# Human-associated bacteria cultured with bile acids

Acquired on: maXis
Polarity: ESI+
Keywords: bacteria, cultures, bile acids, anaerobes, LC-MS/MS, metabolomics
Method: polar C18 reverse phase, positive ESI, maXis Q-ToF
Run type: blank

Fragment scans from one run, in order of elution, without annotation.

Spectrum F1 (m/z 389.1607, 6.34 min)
#	m/e	intensity %
1	247.0460	100
2	91.0553	48
3	287.0556	44
4	229.0341	35
5	323.0760	26
6	305.0659	23
7	248.0469	22
8	211.0256	19
9	211.0506	12
10	324.0823	11
11	185.1389	11
12	184.8891	10
13	125.8503	9
14	199.0488	9

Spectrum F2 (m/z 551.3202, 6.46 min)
#	m/e	intensity %
1	551.3171	100
2	183.1495	11
3	200.9573	9
4	483.3335	9
5	349.1061	9
6	211.0022	8
7	89.0593	8
8	548.8459	8
9	261.8699	7
10	548.3821	7
11	549.3861	7
12	549.3561	7
13	416.2462	6
14	439.1970	6

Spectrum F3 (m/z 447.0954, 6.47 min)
#	m/e	intensity %
1	225.0451	100
2	128.9518	87
3	377.2447	66
4	227.0384	46
5	296.1933	39
6	227.0723	26
7	100.1079	25
8	377.1182	23
9	337.1651	22
10	199.0888	21
11	207.0086	21
12	184.0432	21
13	311.2988	20
14	107.0846	19

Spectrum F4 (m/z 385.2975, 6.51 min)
#	m/e	intensity %
1	184.8899	100
2	256.1021	61
3	237.1535	60
4	183.1131	59
5	383.2791	43
6	137.0256	41
7	197.0724	37
8	252.8744	34
9	202.9060	33

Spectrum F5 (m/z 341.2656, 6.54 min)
#	m/e	intensity %
1	341.2665	100
2	81.0713	10
3	83.0875	10
4	121.1020	9
5	339.3445	8
6	157.1783	7
7	135.1163	5
8	241.2449	5
9	91.0555	5
10	157.1432	5
11	283.2587	5
12	101.0776	4
13	322.3177	4
14	79.0556	4

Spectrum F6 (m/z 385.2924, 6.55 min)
#	m/e	intensity %
1	385.2932	100
2	225.0430	17
3	299.0638	10
4	223.0632	9
5	207.0343	5
6	201.1121	3
7	243.0500	3
8	281.0506	2
9	315.1871	2
10	91.0526	2
11	150.1265	2
12	349.2259	2
13	169.0383	2
14	266.9936	2

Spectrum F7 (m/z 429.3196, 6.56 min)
#	m/e	intensity %
1	429.3204	100
2	90.9771	11
3	158.9639	4
4	184.8896	3
5	226.9532	3
6	353.1992	2
7	311.3066	2
8	160.9686	2
9	223.0763	2
10	427.3011	1
11	263.1636	1
12	324.3379	1
13	300.1183	1
14	427.4699	1

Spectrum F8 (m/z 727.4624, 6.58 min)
#	m/e	intensity %
1	727.4576	100
2	388.8568	21
3	226.9489	17
4	114.0916	12
5	346.7832	12
6	252.8828	11
7	322.8535	11
8	456.2184	10
9	158.9614	10
10	460.9025	10
11	613.1830	10
12	336.9342	9
13	345.2469	8
14	169.1315	8

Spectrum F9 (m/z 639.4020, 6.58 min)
#	m/e	intensity %
1	639.4092	100
2	538.1762	12
3	137.0575	11
4	232.9082	9
5	295.8650	8
6	161.1288	7
7	242.8437	7
8	624.4634	7
9	193.1028	7
10	304.8401	7
11	264.9312	7
12	509.9856	7
13	130.9643	6
14	437.1981	6

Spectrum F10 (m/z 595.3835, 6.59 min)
#	m/e	intensity %
1	595.3784	100
2	184.8865	23
3	312.3311	18
4	309.3432	13
5	297.0981	12
6	430.7981	12
7	563.3671	12
8	291.1008	11
9	469.2592	11
10	158.9631	10
11	185.8878	10
12	355.3071	10
13	252.8752	10
14	256.9525	9

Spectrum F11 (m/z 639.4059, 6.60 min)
#	m/e	intensity %
1	639.4032	100
2	184.8881	11
3	143.0652	9
4	607.3746	9
5	301.1760	9
6	172.9622	9
7	397.0969	8
8	262.8653	8
9	320.8596	8
10	265.0034	7
11	637.3952	7
12	149.0945	7
13	481.4087	7
14	618.5545	7

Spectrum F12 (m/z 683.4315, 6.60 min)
#	m/e	intensity %
1	683.4321	100
2	681.4443	13
3	216.9247	12
4	345.2453	12
5	346.7866	10
6	117.0921	10
7	208.9121	10
8	482.7732	9
9	291.1672	9
10	559.1277	9
11	622.1522	8
12	200.9509	7
13	320.8581	7
14	495.2662	7

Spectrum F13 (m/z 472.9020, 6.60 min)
#	m/e	intensity %
1	200.9522	100
2	415.3568	27
3	339.1597	24
4	471.3219	20
5	90.9752	19
6	457.1616	18
7	140.8981	17
8	429.2558	17
9	434.9843	17
10	263.1939	16
11	382.2262	16
12	289.1044	15
13	440.1825	15
14	466.1389	14

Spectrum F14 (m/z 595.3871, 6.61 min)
#	m/e	intensity %
1	595.3848	100
2	252.8763	46
3	184.8884	36
4	346.7870	17
5	320.8625	14
6	190.9186	12
7	498.9633	12
8	593.3484	12
9	322.2354	11
10	311.2896	11
11	566.4102	11
12	424.7636	11
13	171.0609	11
14	252.9501	10

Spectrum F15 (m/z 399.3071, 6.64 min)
#	m/e	intensity %
1	399.3068	100
2	397.2904	11
3	254.0841	5
4	230.2435	5
5	286.8050	4
6	309.2111	4
7	200.1251	4
8	397.1941	4
9	338.1732	4
10	144.9899	3
11	282.7834	3
12	352.3058	3
13	381.3978	3
14	397.2460	3

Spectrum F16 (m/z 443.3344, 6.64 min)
#	m/e	intensity %
1	443.3326	100
2	441.3150	10
3	230.8945	4
4	331.2268	4
5	145.1024	3
6	221.2301	3
7	95.0414	3
8	409.1455	3
9	184.2063	3
10	317.8170	3
11	117.9566	3
12	441.1284	3
13	441.3651	2
14	119.9655	2

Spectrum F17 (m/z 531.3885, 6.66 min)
#	m/e	intensity %
1	531.3877	100
2	200.9530	4
3	90.9771	3
4	259.1300	3
5	529.3845	3
6	449.1928	2
7	295.0933	2
8	163.1062	2
9	175.0313	2
10	205.0082	2
11	216.9281	2
12	379.3094	2
13	438.0772	2
14	475.3004	2

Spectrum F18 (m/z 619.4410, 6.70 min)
#	m/e	intensity %
1	619.4402	100
2	540.0076	54
3	558.0150	20
4	477.9894	16
5	415.9702	12
6	393.9680	11
7	475.9945	9
8	351.9609	9
9	541.0123	7
10	413.9761	7
11	331.9479	7
12	373.9648	6
13	479.0096	6
14	203.9849	6

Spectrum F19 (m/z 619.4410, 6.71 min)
#	m/e	intensity %
1	619.4372	100
2	540.0078	98
3	558.0236	30
4	477.9915	24
5	415.9666	22
6	541.0107	22
7	475.9910	20
8	455.9898	17
9	393.9690	15
10	351.9622	15
11	413.9789	13
12	559.0282	10
13	457.9842	10
14	373.9730	10

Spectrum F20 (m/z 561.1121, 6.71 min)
#	m/e	intensity %
1	561.1141	100
2	226.9562	47
3	294.8662	31
4	275.1708	30
5	413.2885	29
6	209.1181	29
7	354.9715	29
8	482.1651	29
9	156.9452	28
10	472.7352	28
11	311.2615	27
12	545.3281	25
13	80.9488	23
14	334.8601	23

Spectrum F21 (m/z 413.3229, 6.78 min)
#	m/e	intensity %
1	413.3211	100
2	119.0865	16
3	411.3243	9
4	149.1883	9
5	135.0787	8
6	140.9699	8
7	157.0986	8
8	365.1722	8
9	411.2171	7
10	288.1605	7
11	83.0593	7
12	283.2612	7
13	297.2826	6

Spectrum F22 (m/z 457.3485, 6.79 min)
#	m/e	intensity %
1	457.3470	100
2	184.8883	33
3	455.3425	20
4	453.8886	11
5	454.3830	9
6	90.9794	9
7	120.9813	9
8	320.1832	9
9	212.1983	9
10	206.9445	7
11	171.0126	7
12	400.2709	7
13	428.5053	7
14	252.8882	6

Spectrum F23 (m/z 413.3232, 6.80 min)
#	m/e	intensity %
1	413.3221	100
2	411.3005	6
3	83.0863	6
4	87.0478	5
5	119.0870	5
6	133.0855	4
7	81.0721	4
8	120.0892	4
9	185.1501	4
10	355.2824	4
11	395.1079	3
12	397.2944	3
13	224.8780	3
14	395.4390	3

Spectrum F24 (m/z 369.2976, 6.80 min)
#	m/e	intensity %
1	369.2952	100
2	285.0104	37
3	268.9814	19
4	299.0643	15
5	303.0212	12
6	266.9955	11
7	184.8973	10
8	286.0131	10
9	167.0612	8
10	250.9724	8
11	232.0935	8
12	187.0668	7
13	232.0538	7
14	158.1060	7

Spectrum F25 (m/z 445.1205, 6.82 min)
#	m/e	intensity %
1	443.3350	100
2	359.0296	16
3	147.0626	15
4	225.0426	13
5	360.3393	7
6	91.0552	6
7	261.1294	6
8	343.0174	5
9	427.3662	5
10	93.0545	4
11	372.2889	4
12	128.9547	4
13	103.9829	4
14	209.0070	4

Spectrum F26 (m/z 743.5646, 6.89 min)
#	m/e	intensity %
1	743.5618	100
2	200.9532	40
3	336.9252	23
4	404.8366	12
5	264.9291	11
6	268.9361	10
7	418.1811	8
8	741.5067	8
9	227.9268	7
10	304.1092	6
11	336.8532	6
12	127.0333	6
13	538.3944	6
14	580.0186	6

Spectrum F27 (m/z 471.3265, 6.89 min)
#	m/e	intensity %
1	471.3312	100
2	200.9538	36
3	225.8933	14
4	229.2405	10
5	128.9618	10
6	469.3492	10
7	361.1444	9
8	405.1729	9
9	215.0823	9
10	301.1424	8
11	347.2139	7
12	241.2340	7
13	468.4692	7
14	357.1037	7

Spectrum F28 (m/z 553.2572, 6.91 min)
#	m/e	intensity %
1	550.6259	100
2	553.2558	98
3	551.6299	53
4	285.1137	11
5	298.3497	9
6	80.9492	9
7	419.1758	7
8	551.4464	7
9	550.5388	7
10	551.3638	7
11	297.3247	6
12	226.9490	6
13	109.0991	6
14	516.7823	6

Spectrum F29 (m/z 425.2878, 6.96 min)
#	m/e	intensity %
1	425.2917	100
2	367.3603	52
3	220.9726	46
4	182.8925	44
5	301.1353	44
6	171.0077	37
7	200.0862	37
8	358.0006	36
9	394.2278	36
10	158.9662	34
11	360.8527	31
12	385.1736	30
13	387.2144	30
14	93.0666	29

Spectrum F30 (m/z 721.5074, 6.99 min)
#	m/e	intensity %
1	721.5093	100
2	200.9523	71
3	310.9345	34
4	252.8739	28
5	158.9648	27
6	242.9394	24
7	90.9770	23
8	174.9528	22
9	226.9505	20
10	446.9086	20
11	685.4330	17
12	317.0085	14
13	378.9088	13
14	311.0249	13

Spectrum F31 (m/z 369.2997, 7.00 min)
#	m/e	intensity %
1	369.2949	100
2	184.8912	29
3	123.0845	11
4	229.1249	9
5	354.1667	8
6	85.1013	7
7	168.9980	7
8	224.8786	6
9	135.0051	6
10	162.9987	6
11	181.0788	6
12	352.1877	6
13	367.1760	5
14	133.0518	5

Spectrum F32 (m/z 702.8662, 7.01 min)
#	m/e	intensity %
1	226.9510	100
2	158.9632	19
3	90.9759	14
4	362.9256	10
5	294.8602	7
6	526.9034	7
7	197.0224	4
8	699.4673	3
9	228.9630	3
10	598.1044	3
11	228.9035	3
12	217.0562	3
13	229.0052	3
14	436.2246	3

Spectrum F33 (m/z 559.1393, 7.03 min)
#	m/e	intensity %
1	559.1385	100
2	283.2679	4
3	90.9757	4
4	435.2419	3
5	226.9526	3
6	311.3040	2
7	241.1920	2
8	216.9276	2
9	557.4092	2
10	223.0672	2
11	128.9562	1
12	185.8919	1
13	453.2564	1
14	287.0181	1
